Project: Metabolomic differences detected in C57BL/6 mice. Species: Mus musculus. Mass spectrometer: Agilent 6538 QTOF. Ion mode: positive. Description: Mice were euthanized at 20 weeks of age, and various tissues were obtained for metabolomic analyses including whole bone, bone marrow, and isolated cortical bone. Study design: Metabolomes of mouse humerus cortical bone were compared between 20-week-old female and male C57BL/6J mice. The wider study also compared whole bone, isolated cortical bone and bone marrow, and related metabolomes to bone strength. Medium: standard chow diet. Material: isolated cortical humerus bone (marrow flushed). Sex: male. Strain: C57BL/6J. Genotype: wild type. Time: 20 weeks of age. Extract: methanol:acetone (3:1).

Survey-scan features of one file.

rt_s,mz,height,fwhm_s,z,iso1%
78,407.196,5.1e3,19,-,-
78,350.197,4.7e3,15,-,-
78,485.168,4.3e3,11,-,-
78,447.195,4.2e3,15,-,-
78,465.200,4.2e3,15,-,-
78,297.158,4.0e3,14,-,-
78,154.082,3.1e3,26,-,-
78,180.100,3.1e3,14,-,-
78,609.313,2.7e3,11,-,-
78,224.122,2.3e3,10,-,-
78,288.150,1.9e3,7,-,-
79,310.218,9.8e3,8,-,-
79,528.262,8.1e3,10,-,-
79,121.037,8.0e3,11,-,-
79,137.041,8.0e3,11,-,-
79,113.031,7.0e3,10,-,-
79,485.175,4.6e3,11,-,-
79,431.197,4.6e3,31,-,-
79,548.313,4.2e3,8,-,-
79,132.099,3.5e3,33,-,-
79,451.219,3.4e3,12,-,-
79,120.078,3.2e3,18,-,-
79,502.276,3.2e3,25,-,-
79,315.137,3.1e3,27,-,-
79,655.376,3.1e3,7,-,-
79,463.184,2.8e3,10,-,-
79,309.134,2.7e3,8,-,-
79,656.525,2.5e3,8,-,-
81,603.404,7.9e3,8,-,-
81,640.407,6.1e3,7,-,-
81,449.205,5.8e3,5,-,-
81,242.093,5.4e3,10,-,-
81,926.626,4.7e3,27,-,-
81,130.120,4.6e3,18,-,-
81,425.210,3.7e3,18,-,-
81,469.176,3.5e3,10,-,-
81,401.093,3.5e3,12,-,-
81,251.060,3.2e3,18,-,-
81,799.539,3.2e3,34,-,-
81,389.243,3.1e3,22,-,-
